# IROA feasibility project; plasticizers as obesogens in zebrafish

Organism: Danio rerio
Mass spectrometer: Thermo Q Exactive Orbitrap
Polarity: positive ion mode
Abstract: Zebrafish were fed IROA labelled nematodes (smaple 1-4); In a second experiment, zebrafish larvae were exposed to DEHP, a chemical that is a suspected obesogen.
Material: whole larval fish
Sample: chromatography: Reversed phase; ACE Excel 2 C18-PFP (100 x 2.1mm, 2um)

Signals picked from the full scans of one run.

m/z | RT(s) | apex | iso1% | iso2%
157.083 | 365 | 2.5e5 | 6 | -
163.026 | 365 | 1.3e5 | 13 | -
307.043 | 366 | 1.4e5 | 13 | 7
408.149 | 366 | 1.0e5 | 16 | -
559.152 | 366 | 1.0e5 | 22 | -
174.534 | 366 | 8.9e4 | 13 | -
537.167 | 366 | 5.7e4 | 27 | -
138.043 | 366 | 1.5e5 | - | -
83.536 | 366 | 8.3e4 | - | -
353.039 | 366 | 7.5e4 | - | -
271.104 | 366 | 4.5e4 | - | -
258.480 | 366 | 2.2e5 | 44 | -
75.055 | 367 | 4.9e4 | - | -
77.999 | 367 | 5.2e4 | - | -
223.802 | 369 | 8.3e4 | 36 | -
119.001 | 370 | 8.2e4 | - | -
122.547 | 370 | 4.3e4 | - | -
90.502 | 370 | 5.7e4 | - | -
183.062 | 370 | 1.7e5 | 8 | -
124.076 | 370 | 7.1e4 | - | -
161.081 | 370 | 5.8e4 | - | -
125.060 | 371 | 1.9e5 | 7 | -
129.536 | 371 | 1.0e5 | - | -
143.070 | 371 | 6.7e4 | - | -
318.052 | 371 | 5.3e4 | 30 | -
83.022 | 371 | 9.2e4 | - | -
82.022 | 372 | 6.7e4 | - | -
85.076 | 372 | 7.3e4 | - | -
271.153 | 373 | 1.3e5 | 25 | -
90.504 | 373 | 6.5e4 | - | -
156.102 | 373 | 4.3e4 | - | -
131.974 | 374 | 7.2e4 | - | -
306.081 | 374 | 2.1e5 | 12 | -
90.549 | 374 | 6.8e4 | - | -
90.550 | 375 | 6.0e4 | - | -
129.066 | 375 | 8.6e4 | - | -
164.994 | 375 | 7.2e4 | - | -
128.070 | 375 | 4.3e4 | - | -
162.002 | 376 | 5.5e4 | - | -
187.623 | 376 | 9.9e4 | 18 | -
265.650 | 376 | 8.0e4 | 27 | -
170.100 | 376 | 7.7e4 | - | -
173.103 | 376 | 1.2e5 | - | -
161.003 | 376 | 7.1e4 | - | -
194.088 | 377 | 2.7e5 | - | -
131.081 | 377 | 2.7e5 | - | -
188.068 | 377 | 2.0e5 | 10 | -
186.956 | 377 | 1.4e5 | - | -
113.069 | 377 | 7.9e4 | - | -
256.057 | 377 | 7.1e4 | - | -
97.029 | 377 | 6.4e4 | - | -
107.049 | 377 | 6.4e4 | - | -
91.054 | 377 | 5.0e4 | - | -
214.646 | 377 | 4.8e4 | - | -
155.080 | 377 | 2.6e5 | - | -
109.074 | 377 | 2.4e5 | - | -
125.097 | 377 | 2.3e5 | - | -
149.059 | 377 | 1.9e5 | - | -
137.069 | 377 | 1.8e5 | - | -
131.049 | 377 | 1.7e5 | 7 | -
103.054 | 377 | 1.4e5 | - | -
108.536 | 377 | 8.6e4 | - | -
250.038 | 377 | 5.8e4 | - | -
100.529 | 377 | 5.8e4 | - | -
97.074 | 377 | 5.3e4 | - | -
76.039 | 377 | 5.1e4 | - | -
246.144 | 377 | 5.0e4 | - | -
103.131 | 377 | 4.6e4 | - | -
99.557 | 377 | 4.3e4 | - | -
167.083 | 377 | 1.1e5 | - | -
84.081 | 377 | 6.7e4 | - | -
87.004 | 377 | 5.4e4 | - | -
141.071 | 377 | 4.7e4 | - | -
84.064 | 377 | 1.0e5 | - | -
138.091 | 377 | 6.0e4 | - | -
108.518 | 377 | 6.8e4 | - | -
111.541 | 377 | 4.5e4 | - | -
81.014 | 378 | 6.8e4 | - | -
206.102 | 378 | 5.1e4 | - | -
224.041 | 378 | 1.1e5 | - | -
102.055 | 378 | 8.3e4 | - | -
199.180 | 378 | 4.7e4 | - | -
87.092 | 378 | 5.6e4 | - | -
191.138 | 379 | 6.1e4 | - | -
311.064 | 379 | 5.7e4 | - | -
253.118 | 380 | 7.2e4 | 14 | -
108.081 | 380 | 6.7e4 | - | -
330.674 | 380 | 4.3e4 | 26 | -
173.078 | 380 | 4.2e4 | - | -
118.123 | 380 | 2.0e5 | 7 | -
180.088 | 380 | 4.5e4 | - | -
175.118 | 381 | 5.8e4 | - | -
275.074 | 382 | 2.4e5 | 11 | -
362.156 | 382 | 5.7e4 | - | -
253.093 | 382 | 4.9e4 | - | -
122.547 | 383 | 1.6e5 | - | -
143.039 | 383 | 1.3e5 | - | -
228.133 | 383 | 7.7e4 | - | -
83.037 | 383 | 7.1e4 | - | -
88.521 | 383 | 5.8e4 | - | -
172.121 | 384 | 8.5e4 | 18 | -
288.658 | 384 | 5.5e4 | 23 | -
212.091 | 384 | 1.1e5 | 9 | -
290.085 | 384 | 7.0e4 | 13 | -
113.060 | 385 | 1.9e5 | - | -
323.068 | 385 | 8.6e4 | 30 | -
252.074 | 386 | 2.3e5 | 24 | -
327.060 | 386 | 6.9e4 | 23 | -
216.134 | 387 | 8.1e4 | 20 | -
239.150 | 387 | 4.4e4 | 40 | -
70.514 | 388 | 5.1e4 | - | -
190.993 | 388 | 6.8e4 | - | -
97.515 | 389 | 1.4e5 | - | -
244.645 | 389 | 1.3e5 | 27 | -
185.626 | 390 | 3.0e5 | 19 | -
287.076 | 390 | 1.0e5 | 19 | -
370.245 | 390 | 5.6e4 | 27 | -
219.125 | 391 | 2.0e5 | - | -
212.110 | 391 | 9.3e4 | 11 | -
271.655 | 391 | 5.9e4 | 32 | -
123.080 | 391 | 1.5e5 | - | -
189.123 | 391 | 1.1e5 | - | -
116.546 | 391 | 5.2e4 | - | -
239.103 | 392 | 3.2e5 | 12 | -
313.515 | 392 | 1.6e5 | 49 | -
112.050 | 392 | 1.3e5 | - | -
135.101 | 392 | 5.1e4 | - | -
124.037 | 392 | 4.7e4 | - | -
636.119 | 392 | 4.4e4 | 29 | -
267.133 | 392 | 7.9e4 | 13 | -
77.999 | 392 | 7.6e4 | - | -
220.647 | 392 | 7.1e4 | 23 | -
220.116 | 392 | 5.7e4 | 21 | -
228.133 | 393 | 1.3e5 | - | -
150.091 | 394 | 6.5e4 | - | -
215.139 | 394 | 4.7e4 | - | -
140.107 | 395 | 1.2e5 | 9 | -
207.639 | 396 | 1.7e5 | 21 | -
252.073 | 396 | 4.6e4 | - | -
287.076 | 396 | 1.2e5 | 25 | -
83.037 | 396 | 7.2e4 | - | -
112.050 | 397 | 1.2e5 | - | -
281.113 | 397 | 6.3e4 | - | -
271.081 | 397 | 4.6e4 | - | -
124.087 | 397 | 1.5e5 | - | -
220.118 | 397 | 2.2e5 | 12 | -
228.133 | 397 | 7.4e4 | - | -
116.546 | 398 | 3.5e5 | - | -
128.054 | 398 | 3.4e5 | - | -
159.112 | 398 | 1.1e5 | - | -
201.043 | 398 | 1.0e5 | - | -
139.562 | 398 | 7.9e4 | - | -
98.536 | 398 | 7.7e4 | - | -
90.503 | 398 | 7.6e4 | - | -
119.551 | 398 | 6.3e4 | - | -
110.044 | 398 | 5.9e4 | - | -
118.030 | 398 | 5.9e4 | - | -
197.078 | 398 | 4.9e4 | - | -
170.544 | 398 | 2.9e5 | 13 | -
265.079 | 398 | 1.6e5 | 11 | -
182.052 | 398 | 1.5e5 | 17 | -
243.097 | 398 | 1.1e5 | - | -
117.055 | 398 | 9.9e4 | - | -
115.075 | 398 | 8.1e4 | - | -
161.539 | 398 | 6.1e4 | - | -
216.099 | 398 | 7.6e4 | - | -
246.144 | 398 | 6.5e4 | - | -
128.118 | 398 | 4.6e4 | - | -
240.179 | 399 | 2.8e5 | 10 | -
212.149 | 399 | 1.2e5 | - | -
90.550 | 399 | 7.7e4 | - | -
317.181 | 399 | 6.5e4 | 15 | -
126.044 | 399 | 5.9e4 | - | -
179.128 | 399 | 2.8e5 | 18 | -
134.045 | 399 | 2.8e5 | - | -
279.075 | 399 | 4.5e4 | - | -
216.133 | 400 | 6.9e4 | 19 | -
166.122 | 400 | 7.9e4 | - | -
307.079 | 400 | 5.5e4 | 23 | -
232.128 | 400 | 2.5e5 | - | -
224.110 | 400 | 1.1e5 | 13 | -
339.191 | 401 | 1.8e5 | 51 | -
154.026 | 401 | 1.1e5 | 13 | -
85.076 | 401 | 1.2e5 | - | -
299.082 | 402 | 1.4e5 | 27 | -
83.037 | 402 | 6.8e4 | - | -
176.972 | 402 | 1.6e5 | - | -
353.144 | 402 | 1.1e5 | 16 | -
255.157 | 402 | 6.5e4 | 34 | -
243.126 | 403 | 1.2e5 | - | -
233.092 | 403 | 4.9e4 | 23 | -
291.083 | 403 | 4.4e4 | 27 | -
250.093 | 403 | 5.5e4 | - | -
70.514 | 403 | 4.4e4 | - | -
100.076 | 403 | 5.0e4 | - | -
218.138 | 404 | 1.6e5 | 9 | -
247.167 | 404 | 1.1e5 | 12 | -
316.671 | 404 | 6.9e4 | 35 | -
271.153 | 404 | 6.8e4 | 30 | -
83.536 | 404 | 9.5e4 | - | -
